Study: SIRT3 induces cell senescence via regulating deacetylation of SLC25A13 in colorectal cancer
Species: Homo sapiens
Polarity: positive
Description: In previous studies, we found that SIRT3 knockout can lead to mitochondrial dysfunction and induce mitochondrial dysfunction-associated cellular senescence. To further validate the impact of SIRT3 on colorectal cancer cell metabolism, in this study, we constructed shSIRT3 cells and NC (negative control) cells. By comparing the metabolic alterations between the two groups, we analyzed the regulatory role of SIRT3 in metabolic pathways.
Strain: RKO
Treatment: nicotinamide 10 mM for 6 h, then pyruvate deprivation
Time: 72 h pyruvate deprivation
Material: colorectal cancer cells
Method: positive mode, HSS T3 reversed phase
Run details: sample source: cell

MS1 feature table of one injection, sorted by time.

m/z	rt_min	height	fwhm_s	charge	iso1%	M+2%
90.055	2.46	3.8e6	18	-	-	-
121.064	2.46	1.2e6	64	-	-	-
139.050	2.46	1.2e6	9	-	-	-
176.091	2.46	8.3e5	13	-	-	-
174.112	2.46	3.5e5	32	-	-	-
338.100	2.47	4.9e6	6	1	15	-
138.054	2.47	1.0e6	5	-	-	-
172.096	2.47	6.3e5	75	-	-	-
120.980	2.47	4.6e5	19	-	-	-
124.039	2.49	2.0e6	5	-	-	-
331.075	2.49	1.0e6	14	1	17	-
332.067	2.49	4.0e5	12	-	-	-
459.138	2.50	7.8e5	9	-	-	-
440.131	2.50	3.5e5	19	-	-	-
135.945	2.51	3.4e6	78	-	-	-
90.948	2.51	3.3e6	41	-	-	-
153.955	2.51	2.3e6	42	-	-	-
125.961	2.51	2.3e6	65	-	-	-
361.181	2.51	1.5e6	6	-	-	-
148.976	2.51	1.1e6	37	-	-	-
146.961	2.51	9.1e5	17	-	-	-
181.950	2.51	8.8e5	10	-	-	-
108.958	2.51	8.2e5	100	-	-	-
374.040	2.51	7.8e5	4	-	-	-
130.966	2.51	6.2e5	35	-	-	-
177.991	2.51	5.6e5	4	-	-	-
361.000	2.51	4.3e5	7	-	-	-
89.940	2.51	3.9e5	10	-	-	-
76.021	2.51	3.8e5	8	-	-	-
157.085	2.51	3.7e5	67	-	-	-
173.128	2.51	3.6e5	6	-	-	-
196.002	2.51	3.6e5	30	-	-	-
189.122	2.53	3.7e6	9	1	10	-
615.172	2.53	3.5e6	6	1	26	9
179.048	2.53	2.0e6	8	-	-	-
233.058	2.53	1.2e6	9	-	-	-
124.052	2.53	1.1e6	3	-	-	-
76.022	2.53	1.0e6	8	-	-	-
346.046	2.53	8.5e5	12	-	-	-
162.021	2.53	6.7e5	9	-	-	-
